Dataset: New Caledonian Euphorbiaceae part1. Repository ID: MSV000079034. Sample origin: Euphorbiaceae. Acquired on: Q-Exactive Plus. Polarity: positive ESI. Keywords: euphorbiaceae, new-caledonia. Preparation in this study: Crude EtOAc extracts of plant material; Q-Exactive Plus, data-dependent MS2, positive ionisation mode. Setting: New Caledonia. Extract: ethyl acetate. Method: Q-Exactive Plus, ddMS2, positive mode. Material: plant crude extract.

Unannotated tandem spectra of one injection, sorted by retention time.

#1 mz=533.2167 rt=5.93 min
mz | 119.0486 | 131.0488 | 135.0438 | 147.0436 | 161.0593 | 165.0529 | 175.0755 | 215.1059
relative abundance | 32 | 49 | 999 | 739 | 619 | 30 | 47 | 95

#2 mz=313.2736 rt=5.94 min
mz | 55.0550 | 57.0342 | 57.0706 | 64.0929 | 64.0967 | 67.0548 | 69.0704 | 71.0861 | 81.0703 | 83.0859 | 85.1016 | 89.0600 | 95.0858 | 97.1016 | 103.0758 | 109.1014 | 123.1169 | 218.8686 | 257.2481 | 313.2741
relative abundance | 87 | 293 | 999 | 45 | 33 | 153 | 170 | 741 | 214 | 185 | 442 | 44 | 355 | 99 | 51 | 172 | 46 | 36 | 32 | 112

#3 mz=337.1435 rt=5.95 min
mz | 131.0491 | 135.0440 | 145.0647 | 149.0595 | 161.0596 | 173.0597 | 175.0753 | 185.0959 | 189.0908 | 201.0907 | 215.1065 | 337.1429
relative abundance | 108 | 999 | 52 | 102 | 699 | 31 | 202 | 44 | 50 | 49 | 94 | 93

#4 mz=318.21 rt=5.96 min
mz | 60.0450 | 81.0704 | 95.0860 | 109.1024 | 121.1012 | 288.3130 | 318.2105
relative abundance | 164 | 104 | 119 | 97 | 115 | 101 | 999

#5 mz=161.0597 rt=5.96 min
mz | 103.0545 | 105.0701 | 119.9573 | 131.0492 | 132.0524 | 161.0596
relative abundance | 132 | 37 | 39 | 915 | 35 | 999

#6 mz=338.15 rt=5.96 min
mz | 131.0495 | 135.0443 | 136.0476 | 145.0650 | 149.0599 | 161.0599 | 162.0633 | 175.0756 | 176.0790 | 185.0964 | 189.0913 | 201.0912 | 215.1068
relative abundance | 116 | 999 | 117 | 52 | 102 | 678 | 103 | 203 | 32 | 41 | 42 | 40 | 93

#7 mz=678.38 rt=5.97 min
mz | 63.9604 | 347.0967 | 515.3203 | 516.3236 | 678.3762
relative abundance | 78 | 63 | 999 | 395 | 609

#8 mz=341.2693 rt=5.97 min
mz | 55.0550 | 57.0707 | 67.0550 | 69.0706 | 71.0863 | 79.0549 | 81.0706 | 83.0861 | 91.0550 | 93.0704 | 95.0861 | 97.0653 | 97.1017 | 105.0705 | 107.0861 | 109.1016 | 111.1171 | 119.0859 | 121.1014 | 123.1172 | 133.1012 | 135.1169 | 137.0964 | 137.1328 | 147.1174 | 149.1323 | 161.1325 | 175.1487
relative abundance | 510 | 356 | 329 | 999 | 232 | 70 | 657 | 737 | 141 | 204 | 635 | 65 | 506 | 142 | 288 | 474 | 120 | 220 | 265 | 196 | 350 | 120 | 115 | 71 | 266 | 67 | 209 | 68

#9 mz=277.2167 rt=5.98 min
mz | 55.0551 | 65.0893 | 67.0550 | 69.0706 | 71.0863 | 79.0550 | 81.0342 | 81.0705 | 83.0497 | 83.0862 | 91.0549 | 93.0705 | 95.0497 | 95.0861 | 105.0704 | 107.0861 | 109.0652 | 109.1017 | 119.0859 | 121.1016 | 133.1016 | 135.1169 | 147.1173 | 149.1330 | 151.1120 | 161.1328 | 165.1276 | 277.2166
relative abundance | 326 | 163 | 793 | 706 | 196 | 746 | 694 | 929 | 162 | 223 | 331 | 999 | 645 | 447 | 374 | 681 | 157 | 320 | 300 | 422 | 385 | 265 | 386 | 203 | 410 | 224 | 294 | 483

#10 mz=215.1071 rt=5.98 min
mz | 129.0702 | 131.0858 | 135.0445 | 143.0492 | 145.1013 | 157.0654 | 157.1014 | 159.1173 | 161.0603 | 173.0601 | 173.1332 | 174.0681 | 185.0965 | 186.1004 | 215.1071
relative abundance | 33 | 32 | 40 | 38 | 29 | 74 | 220 | 47 | 60 | 171 | 33 | 154 | 525 | 32 | 999

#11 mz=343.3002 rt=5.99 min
mz | 69.0706 | 81.0705 | 85.0655 | 93.0705 | 95.0861 | 105.0705 | 107.0860 | 109.1016 | 119.0859 | 121.1016 | 123.1172 | 133.1017 | 135.1171 | 137.1327 | 145.1015 | 147.1170 | 149.1329 | 159.1167 | 161.1327 | 163.1484 | 173.1328 | 175.1479 | 189.1643 | 191.1796 | 201.1640 | 203.1804 | 240.2327 | 325.2900
relative abundance | 318 | 797 | 221 | 241 | 999 | 176 | 451 | 722 | 277 | 426 | 469 | 291 | 518 | 438 | 167 | 326 | 363 | 205 | 316 | 272 | 250 | 193 | 196 | 184 | 162 | 172 | 175 | 335

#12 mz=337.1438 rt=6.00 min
mz | 64.0934 | 131.0494 | 135.0441 | 145.0646 | 149.0595 | 159.0808 | 161.0597 | 173.0599 | 175.0754 | 185.0958 | 187.0754 | 189.0912 | 201.0914 | 215.1067 | 337.1440
relative abundance | 78 | 104 | 999 | 63 | 93 | 37 | 698 | 31 | 196 | 49 | 36 | 51 | 57 | 102 | 93

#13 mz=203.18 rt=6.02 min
mz | 55.0549 | 57.0707 | 67.0548 | 69.0704 | 79.0547 | 81.0703 | 84.9602 | 91.0545 | 93.0701 | 95.0859 | 105.0702 | 107.0858 | 109.1014 | 111.9688 | 119.0857 | 121.1014 | 123.1170 | 129.0699 | 133.1012 | 135.1167 | 143.0856 | 145.1008 | 147.1168 | 161.1325 | 162.9738 | 175.1485 | 180.9841 | 203.1795
relative abundance | 29 | 28 | 36 | 127 | 30 | 377 | 207 | 81 | 166 | 637 | 307 | 378 | 525 | 29 | 403 | 231 | 105 | 40 | 411 | 30 | 29 | 71 | 769 | 253 | 30 | 122 | 36 | 999

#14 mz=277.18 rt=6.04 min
mz | 55.0550 | 67.0548 | 69.0705 | 71.0861 | 79.0547 | 81.0341 | 81.0704 | 83.0860 | 91.0546 | 93.0703 | 95.0496 | 95.0859 | 105.0701 | 107.0858 | 109.0651 | 109.1014 | 111.0443 | 119.0857 | 121.1013 | 133.1012 | 135.1169 | 137.0597 | 147.1167 | 149.1324 | 151.1117 | 161.0961 | 161.1324 | 163.1480
relative abundance | 113 | 229 | 209 | 56 | 271 | 108 | 375 | 95 | 99 | 534 | 110 | 214 | 138 | 315 | 86 | 149 | 99 | 117 | 191 | 135 | 172 | 999 | 155 | 115 | 86 | 65 | 108 | 56

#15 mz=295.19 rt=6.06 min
mz | 55.0550 | 57.0707 | 67.0550 | 69.0706 | 79.0550 | 81.0342 | 81.0706 | 83.0499 | 83.0860 | 91.0549 | 93.0704 | 95.0497 | 95.0861 | 105.0703 | 107.0861 | 109.0652 | 109.1016 | 119.0859 | 121.1015 | 125.0966 | 133.1014 | 135.1169 | 137.0600 | 147.1173 | 149.1327 | 151.1120 | 161.1328 | 277.2164
relative abundance | 290 | 222 | 921 | 795 | 585 | 488 | 974 | 318 | 346 | 306 | 961 | 848 | 504 | 413 | 662 | 186 | 418 | 355 | 345 | 271 | 514 | 256 | 759 | 307 | 187 | 999 | 244 | 458

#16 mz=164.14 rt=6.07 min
mz | 72.9377 | 81.0704 | 90.9482 | 95.0496 | 107.0862 | 113.9640 | 131.9744 | 164.1434
relative abundance | 151 | 19 | 71 | 19 | 25 | 592 | 167 | 999

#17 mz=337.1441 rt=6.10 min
mz | 131.0492 | 135.0440 | 136.0468 | 145.0645 | 149.0594 | 161.0596 | 169.0159 | 174.9903 | 175.0754 | 185.0958 | 189.0055 | 201.0910 | 203.0211 | 215.1066 | 337.1436
relative abundance | 130 | 999 | 50 | 71 | 112 | 798 | 48 | 90 | 198 | 59 | 160 | 45 | 31 | 100 | 108

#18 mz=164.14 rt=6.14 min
mz | 72.9377 | 90.9482 | 107.0857 | 113.9640 | 119.0857 | 131.9743 | 137.0599 | 137.0963 | 147.0805 | 164.1434
relative abundance | 167 | 73 | 21 | 628 | 43 | 166 | 45 | 27 | 34 | 999

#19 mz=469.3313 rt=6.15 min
mz | 69.0705 | 81.0705 | 83.0860 | 93.0705 | 95.0859 | 105.0705 | 107.0862 | 109.1018 | 119.0860 | 121.1017 | 123.1172 | 133.1017 | 135.1172 | 147.1176 | 163.1486 | 173.1330 | 175.1475 | 187.1488 | 189.1637 | 205.1590 | 217.1592 | 233.1537 | 235.1705 | 271.2065 | 423.3251 | 424.3283 | 451.3207 | 469.3326
relative abundance | 111 | 267 | 88 | 101 | 460 | 103 | 129 | 134 | 228 | 118 | 92 | 122 | 111 | 86 | 90 | 125 | 200 | 121 | 527 | 130 | 238 | 223 | 105 | 230 | 659 | 103 | 118 | 999

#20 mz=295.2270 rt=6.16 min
mz | 55.0549 | 57.0705 | 67.0548 | 69.0705 | 71.0861 | 79.0547 | 81.0704 | 83.0859 | 87.0445 | 93.0704 | 95.0859 | 101.0600 | 105.0702 | 107.0858 | 109.1014 | 111.0808 | 119.0857 | 121.1012 | 123.1169 | 133.1013 | 135.1169 | 137.1326 | 147.1167 | 149.1325 | 161.1329 | 218.8683
relative abundance | 57 | 57 | 760 | 128 | 30 | 80 | 999 | 61 | 66 | 99 | 766 | 31 | 31 | 84 | 544 | 30 | 73 | 85 | 335 | 78 | 73 | 81 | 80 | 31 | 66 | 75

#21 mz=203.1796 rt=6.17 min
mz | 67.0548 | 69.0704 | 79.0546 | 81.0704 | 83.0860 | 84.9601 | 91.0546 | 93.0703 | 95.0859 | 96.0892 | 105.0702 | 107.0858 | 108.0892 | 109.1014 | 110.1047 | 119.0857 | 121.1014 | 123.1171 | 133.1012 | 135.1167 | 145.1014 | 147.1169 | 148.1201 | 161.1325 | 175.1481 | 203.1795
relative abundance | 44 | 69 | 20 | 185 | 29 | 23 | 42 | 157 | 588 | 29 | 231 | 317 | 20 | 433 | 19 | 201 | 171 | 77 | 253 | 24 | 20 | 453 | 30 | 185 | 118 | 999

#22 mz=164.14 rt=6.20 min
mz | 72.9377 | 90.9482 | 107.0858 | 113.9639 | 121.1019 | 131.9743 | 164.1434
relative abundance | 146 | 52 | 32 | 558 | 19 | 144 | 999

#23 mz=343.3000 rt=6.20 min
mz | 69.0706 | 81.0705 | 83.0864 | 85.0654 | 93.0704 | 95.0859 | 107.0858 | 109.1015 | 119.0860 | 121.1015 | 123.1170 | 133.1012 | 135.1168 | 137.1325 | 145.1018 | 147.1170 | 149.1325 | 159.1171 | 161.1326 | 163.1484 | 173.1325 | 175.1482 | 177.1639 | 189.1637 | 191.1796 | 201.1642 | 215.1793 | 325.2896
relative abundance | 231 | 798 | 167 | 228 | 221 | 999 | 379 | 716 | 271 | 443 | 544 | 286 | 446 | 557 | 184 | 355 | 429 | 240 | 298 | 242 | 221 | 227 | 189 | 225 | 194 | 179 | 168 | 382

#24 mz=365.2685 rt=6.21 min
mz | 55.0549 | 67.0549 | 69.0341 | 69.0704 | 79.0548 | 81.0704 | 87.0444 | 91.0546 | 93.0703 | 95.0860 | 105.0699 | 107.0857 | 109.1015 | 119.0855 | 121.1013 | 123.1168 | 131.0856 | 133.1016 | 135.1167 | 145.1011 | 147.1169 | 149.1323 | 159.1171 | 161.1324 | 173.1323 | 187.1482 | 261.2228 | 365.2675
relative abundance | 160 | 657 | 360 | 214 | 445 | 999 | 100 | 329 | 675 | 843 | 237 | 578 | 594 | 248 | 538 | 239 | 191 | 277 | 664 | 264 | 291 | 375 | 225 | 230 | 250 | 183 | 320 | 158

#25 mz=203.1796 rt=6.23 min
mz | 67.0547 | 69.0704 | 81.0704 | 84.9602 | 91.0546 | 93.0703 | 95.0859 | 105.0701 | 107.0858 | 109.1014 | 116.9517 | 119.0857 | 121.1014 | 123.1169 | 133.1012 | 135.1170 | 145.1010 | 147.1167 | 159.1160 | 161.1323 | 175.1483 | 180.9846 | 185.1325 | 203.1794
relative abundance | 23 | 49 | 233 | 103 | 63 | 122 | 571 | 288 | 319 | 436 | 46 | 331 | 217 | 75 | 367 | 26 | 25 | 574 | 18 | 221 | 146 | 21 | 18 | 999

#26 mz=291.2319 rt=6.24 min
mz | 55.0548 | 67.0548 | 69.0705 | 79.0547 | 81.0704 | 83.0858 | 91.0545 | 93.0702 | 95.0859 | 97.1013 | 105.0700 | 107.0858 | 109.0647 | 109.1014 | 119.0857 | 121.1014 | 123.1167 | 131.0860 | 133.1012 | 135.1168 | 145.1010 | 147.1170 | 149.0965 | 149.1323 | 159.1169 | 161.1327 | 175.1478 | 291.2325
relative abundance | 132 | 309 | 210 | 500 | 531 | 164 | 168 | 999 | 485 | 66 | 304 | 779 | 54 | 205 | 355 | 730 | 64 | 120 | 331 | 860 | 109 | 262 | 44 | 500 | 47 | 216 | 47 | 58

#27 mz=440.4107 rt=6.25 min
mz | 57.0706 | 62.0607 | 67.0548 | 69.0705 | 81.0704 | 83.0861 | 84.0813 | 85.0653 | 89.0351 | 93.0704 | 95.0858 | 97.1016 | 102.0917 | 105.0703 | 107.0857 | 109.1013 | 119.0861 | 121.1015 | 123.1168 | 133.1014 | 135.1168 | 149.1325 | 283.2631 | 284.2669 | 300.2909 | 340.3210 | 341.3252 | 440.4090
relative abundance | 93 | 334 | 45 | 87 | 107 | 65 | 74 | 162 | 39 | 34 | 88 | 32 | 365 | 30 | 57 | 80 | 50 | 54 | 143 | 42 | 51 | 36 | 899 | 75 | 77 | 999 | 135 | 84

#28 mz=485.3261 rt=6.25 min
mz | 55.0550 | 67.0547 | 81.0703 | 83.0496 | 93.0704 | 95.0860 | 105.0701 | 107.0857 | 109.1014 | 119.0857 | 121.1012 | 123.1167 | 133.1012 | 135.1167 | 145.1012 | 147.1167 | 149.1326 | 159.1168 | 161.1323 | 187.1119 | 201.1271 | 201.1637 | 203.1061 | 229.1221 | 485.3228
relative abundance | 76 | 31 | 48 | 999 | 61 | 61 | 32 | 109 | 73 | 67 | 310 | 67 | 75 | 192 | 40 | 38 | 49 | 53 | 31 | 36 | 34 | 32 | 35 | 50 | 51

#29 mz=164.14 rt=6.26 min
mz | 72.9377 | 90.9481 | 107.0858 | 113.9639 | 131.9742 | 133.9536 | 164.1433
relative abundance | 163 | 69 | 30 | 617 | 161 | 19 | 999

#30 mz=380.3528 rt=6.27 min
mz | 84.0813 | 86.0605 | 110.0967 | 128.1071
relative abundance | 126 | 542 | 78 | 999

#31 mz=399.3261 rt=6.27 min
mz | 69.0705 | 81.0704 | 93.0703 | 95.0859 | 101.0600 | 105.0700 | 107.0858 | 109.1014 | 111.0445 | 119.0857 | 121.1014 | 123.1169 | 133.1012 | 135.1168 | 147.1168 | 149.1324 | 159.1168 | 161.1327 | 163.1483 | 173.1326 | 175.1486 | 177.1274 | 189.1638 | 191.1431 | 191.1793 | 195.1385 | 203.1796 | 217.1946
relative abundance | 118 | 409 | 192 | 999 | 135 | 156 | 438 | 469 | 109 | 194 | 473 | 179 | 249 | 552 | 300 | 465 | 141 | 207 | 175 | 115 | 111 | 205 | 162 | 156 | 670 | 139 | 184 | 159

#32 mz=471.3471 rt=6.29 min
mz | 55.0549 | 69.0704 | 81.0704 | 83.0497 | 93.0703 | 95.0861 | 105.0703 | 107.0859 | 109.1016 | 119.0858 | 121.1014 | 123.1168 | 125.0966 | 133.1013 | 135.1169 | 145.1011 | 147.1170 | 149.1325 | 157.1012 | 159.1170 | 161.1327 | 167.0702 | 171.1167 | 173.1329 | 175.1482 | 187.1479 | 233.1540 | 471.3471
relative abundance | 89 | 63 | 126 | 999 | 102 | 174 | 75 | 166 | 199 | 140 | 432 | 148 | 40 | 149 | 184 | 93 | 92 | 45 | 53 | 99 | 59 | 41 | 46 | 91 | 48 | 71 | 43 | 76

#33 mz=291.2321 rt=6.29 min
mz | 55.0550 | 67.0549 | 69.0706 | 79.0548 | 81.0704 | 83.0861 | 91.0548 | 93.0704 | 95.0860 | 97.1018 | 105.0703 | 107.0859 | 109.1016 | 119.0857 | 121.1015 | 123.1169 | 131.0860 | 133.1014 | 135.1169 | 145.1017 | 147.1170 | 149.1326 | 159.1170 | 161.1324 | 163.1483 | 171.1169 | 175.1480 | 291.2323
relative abundance | 130 | 331 | 206 | 505 | 571 | 116 | 115 | 999 | 421 | 73 | 170 | 794 | 205 | 190 | 754 | 57 | 81 | 222 | 886 | 70 | 208 | 428 | 62 | 162 | 140 | 64 | 76 | 92

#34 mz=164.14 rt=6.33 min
mz | 72.9377 | 90.9481 | 95.0495 | 99.9483 | 107.0858 | 113.9640 | 131.9743 | 164.1434
relative abundance | 144 | 63 | 20 | 17 | 31 | 539 | 149 | 999

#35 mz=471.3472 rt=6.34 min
mz | 55.0549 | 69.0707 | 81.0704 | 83.0496 | 83.0859 | 93.0700 | 95.0857 | 105.0703 | 107.0858 | 109.1014 | 119.0855 | 121.1011 | 123.1170 | 133.1013 | 135.1172 | 145.1007 | 147.1169 | 159.1173 | 161.1326 | 171.1165 | 173.1321 | 175.1481 | 187.1485 | 189.1639 | 199.1472 | 201.1642 | 321.2765 | 471.3476
relative abundance | 76 | 134 | 230 | 999 | 64 | 175 | 282 | 182 | 279 | 234 | 270 | 586 | 196 | 210 | 237 | 173 | 169 | 119 | 141 | 67 | 69 | 165 | 138 | 186 | 69 | 184 | 170 | 367

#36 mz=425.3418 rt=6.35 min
mz | 67.0549 | 69.0704 | 81.0703 | 83.0860 | 93.0704 | 95.0858 | 105.0702 | 107.0857 | 109.1014 | 111.0806 | 119.0860 | 121.1012 | 123.1170 | 133.1014 | 135.1167 | 145.1013 | 147.1170 | 149.1328 | 159.1169 | 161.1324 | 163.1484 | 165.0912 | 173.1327 | 175.1481 | 187.1481 | 189.1644 | 201.1640 | 205.1589
relative abundance | 224 | 660 | 607 | 327 | 403 | 999 | 550 | 660 | 751 | 362 | 505 | 662 | 408 | 510 | 522 | 356 | 496 | 395 | 447 | 659 | 265 | 257 | 311 | 344 | 268 | 276 | 280 | 312

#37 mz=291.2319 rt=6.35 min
mz | 55.0549 | 64.0050 | 67.0548 | 69.0704 | 79.0547 | 81.0704 | 83.0495 | 83.0858 | 91.0546 | 93.0703 | 95.0857 | 97.1016 | 105.0702 | 107.0858 | 109.1014 | 119.0858 | 121.1011 | 123.1172 | 131.0860 | 133.1013 | 135.0800 | 135.1169 | 137.0598 | 145.1011 | 147.1169 | 149.1323 | 159.1165 | 161.1324
relative abundance | 196 | 666 | 322 | 255 | 541 | 735 | 71 | 93 | 222 | 792 | 474 | 83 | 93 | 766 | 206 | 261 | 762 | 61 | 60 | 280 | 69 | 999 | 217 | 89 | 219 | 375 | 60 | 228

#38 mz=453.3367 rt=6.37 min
mz | 55.0549 | 67.0549 | 69.0704 | 81.0704 | 83.0498 | 83.0857 | 93.0702 | 95.0859 | 105.0703 | 107.0859 | 109.1016 | 119.0860 | 121.1012 | 133.1014 | 135.1171 | 145.1019 | 147.1170 | 149.1333 | 159.1170 | 161.1322 | 173.1324 | 175.1481 | 187.1481 | 189.1632 | 201.1642 | 213.1633 | 435.3254 | 453.3396
relative abundance | 73 | 91 | 75 | 210 | 77 | 74 | 208 | 426 | 236 | 347 | 320 | 287 | 392 | 204 | 287 | 189 | 197 | 183 | 185 | 243 | 102 | 387 | 110 | 331 | 203 | 111 | 351 | 999

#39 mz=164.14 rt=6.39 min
mz | 72.9377 | 90.9482 | 107.0857 | 113.9640 | 131.9743 | 164.1434
relative abundance | 160 | 64 | 23 | 618 | 176 | 999

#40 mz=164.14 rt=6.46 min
mz | 72.9377 | 90.9481 | 107.0859 | 113.9639 | 131.9743 | 164.1434
relative abundance | 167 | 71 | 33 | 650 | 165 | 999

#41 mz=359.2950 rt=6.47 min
mz | 69.0704 | 81.0704 | 83.0859 | 85.0651 | 93.0703 | 95.0859 | 107.0858 | 109.1014 | 119.0857 | 121.1013 | 123.1166 | 127.1118 | 133.1012 | 135.1169 | 137.1320 | 147.1171 | 149.1323 | 159.1167 | 161.1326 | 163.1483 | 173.1324 | 175.1479 | 177.1637 | 187.1480 | 189.1636 | 203.1799 | 229.1954 | 231.1741
relative abundance | 169 | 310 | 170 | 254 | 209 | 786 | 460 | 999 | 285 | 581 | 255 | 457 | 435 | 441 | 180 | 270 | 229 | 197 | 247 | 143 | 280 | 150 | 155 | 168 | 312 | 216 | 336 | 157

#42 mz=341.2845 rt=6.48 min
mz | 64.0388 | 69.0705 | 81.0704 | 85.0654 | 93.0704 | 95.0860 | 105.0703 | 107.0860 | 109.1016 | 119.0857 | 121.1014 | 123.1169 | 133.1012 | 135.1169 | 145.1011 | 147.1169 | 149.1325 | 159.1168 | 161.1325 | 163.1482 | 173.1329 | 175.1483 | 187.1483 | 189.1638 | 201.1640 | 203.1794 | 213.1647 | 323.2735
relative abundance | 229 | 236 | 400 | 303 | 331 | 999 | 257 | 738 | 616 | 349 | 839 | 331 | 404 | 541 | 275 | 357 | 228 | 273 | 337 | 266 | 187 | 281 | 226 | 556 | 195 | 305 | 208 | 270

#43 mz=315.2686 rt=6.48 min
mz | 63.9353 | 69.0704 | 81.0704 | 93.0703 | 95.0859 | 107.0857 | 109.1015 | 119.0856 | 121.1013 | 123.1170 | 127.1117 | 133.1016 | 135.1170 | 145.1011 | 147.1168 | 149.1328 | 159.1170 | 161.1326 | 173.1326 | 175.1482 | 177.1638 | 187.1483 | 189.1643 | 201.1635 | 203.1799 | 215.1800 | 227.1797 | 297.2572
relative abundance | 713 | 497 | 435 | 337 | 882 | 654 | 999 | 371 | 687 | 399 | 371 | 430 | 477 | 286 | 676 | 327 | 470 | 484 | 444 | 294 | 329 | 629 | 413 | 297 | 283 | 398 | 262 | 747

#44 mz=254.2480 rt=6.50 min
mz | 55.0549 | 57.0706 | 67.0549 | 69.0705 | 71.0861 | 81.0704 | 83.0861 | 85.1017 | 86.0606 | 93.0702 | 95.0860 | 97.0652 | 97.1016 | 100.0760 | 107.0857 | 109.1015 | 111.0807 | 111.1171 | 114.0917 | 121.1014 | 123.1171 | 125.0964 | 128.1070 | 135.1170 | 149.1326 | 163.1484 | 219.2110 | 254.2480
relative abundance | 325 | 537 | 194 | 859 | 383 | 425 | 999 | 143 | 172 | 155 | 367 | 192 | 731 | 295 | 243 | 235 | 200 | 266 | 314 | 335 | 151 | 145 | 130 | 307 | 250 | 147 | 202 | 230

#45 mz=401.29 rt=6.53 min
mz | 55.0550 | 57.0707 | 67.0549 | 69.0342 | 69.0705 | 71.0862 | 81.0341 | 81.0704 | 83.0861 | 85.0291 | 85.1017 | 93.0705 | 95.0860 | 97.0288 | 97.1017 | 99.0445 | 107.0855 | 109.0289 | 109.1016 | 121.1015 | 123.1169 | 127.0388 | 137.1328 | 283.2627 | 329.1576
relative abundance | 104 | 999 | 218 | 207 | 206 | 769 | 216 | 417 | 250 | 190 | 476 | 47 | 703 | 111 | 121 | 94 | 42 | 62 | 314 | 69 | 108 | 94 | 48 | 144 | 222

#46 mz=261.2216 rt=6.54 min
mz | 55.0550 | 67.0549 | 69.0705 | 79.0549 | 81.0705 | 83.0862 | 91.0548 | 93.0704 | 95.0861 | 105.0703 | 107.0860 | 109.1016 | 119.0859 | 121.1015 | 131.0859 | 133.1013 | 135.1171 | 145.1014 | 147.1172 | 149.1327 | 159.1168 | 161.1327 | 163.1483 | 173.1326 | 175.1486 | 187.1483 | 243.2111 | 261.2214
relative abundance | 128 | 513 | 186 | 530 | 733 | 131 | 197 | 999 | 636 | 218 | 824 | 342 | 237 | 884 | 206 | 272 | 751 | 268 | 282 | 542 | 202 | 268 | 432 | 230 | 121 | 155 | 430 | 603

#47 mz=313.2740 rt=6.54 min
mz | 55.0550 | 57.0343 | 57.0707 | 64.0313 | 67.0549 | 69.0706 | 71.0862 | 81.0704 | 83.0861 | 85.1018 | 89.0604 | 95.0861 | 97.1016 | 103.0760 | 107.0859 | 109.1015 | 121.1015 | 123.1172 | 159.1169 | 168.9806 | 210.9916 | 218.8678 | 257.2486 | 313.2751
relative abundance | 84 | 326 | 999 | 113 | 182 | 197 | 745 | 211 | 167 | 400 | 47 | 365 | 112 | 58 | 44 | 192 | 50 | 77 | 42 | 53 | 52 | 77 | 41 | 109

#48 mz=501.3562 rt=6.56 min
mz | 55.0548 | 57.0706 | 69.0705 | 81.0704 | 83.0861 | 89.0596 | 93.0704 | 95.0862 | 107.0860 | 109.1014 | 121.0649 | 121.1010 | 131.0857 | 134.1083 | 135.1167 | 145.1004 | 147.1168 | 186.9296 | 236.1490 | 316.3823 | 316.9542 | 501.3552
relative abundance | 28 | 38 | 56 | 66 | 50 | 31 | 55 | 95 | 61 | 46 | 32 | 33 | 28 | 27 | 32 | 35 | 31 | 30 | 56 | 28 | 29 | 999

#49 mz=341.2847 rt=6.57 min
mz | 60.0452 | 63.8993 | 69.0706 | 81.0704 | 83.0863 | 85.0655 | 93.0704 | 95.0860 | 107.0860 | 109.1016 | 119.0858 | 121.1014 | 123.1172 | 133.1014 | 135.1170 | 145.1015 | 147.1168 | 159.1171 | 161.1327 | 163.1482 | 173.1327 | 175.1481 | 187.1482 | 189.1640 | 203.1799 | 213.1645 | 227.1791 | 323.2734
relative abundance | 250 | 241 | 239 | 386 | 245 | 293 | 219 | 999 | 684 | 615 | 305 | 795 | 211 | 423 | 382 | 206 | 393 | 180 | 355 | 305 | 249 | 194 | 280 | 556 | 286 | 210 | 181 | 183

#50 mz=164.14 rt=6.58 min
mz | 72.9378 | 90.9483 | 93.0704 | 107.0861 | 113.9641 | 115.9432 | 131.9745 | 140.9843 | 164.1436
relative abundance | 173 | 66 | 21 | 31 | 603 | 21 | 150 | 27 | 999

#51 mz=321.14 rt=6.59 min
mz | 131.0005 | 140.9848 | 143.0004 | 155.0005 | 157.0161 | 165.0208 | 167.0005 | 167.0374 | 169.0163 | 170.9953 | 174.9903 | 177.0210 | 179.0372 | 182.9964 | 183.0319 | 185.0110 | 186.9905 | 189.0061 | 191.0371 | 197.0108 | 199.0267 | 201.0053 | 203.0220 | 209.0115 | 211.0267 | 213.0422 | 215.0216 | 229.0372
relative abundance | 123 | 264 | 219 | 333 | 366 | 132 | 166 | 108 | 308 | 283 | 867 | 217 | 107 | 121 | 207 | 274 | 136 | 999 | 125 | 128 | 130 | 165 | 155 | 194 | 349 | 152 | 168 | 109
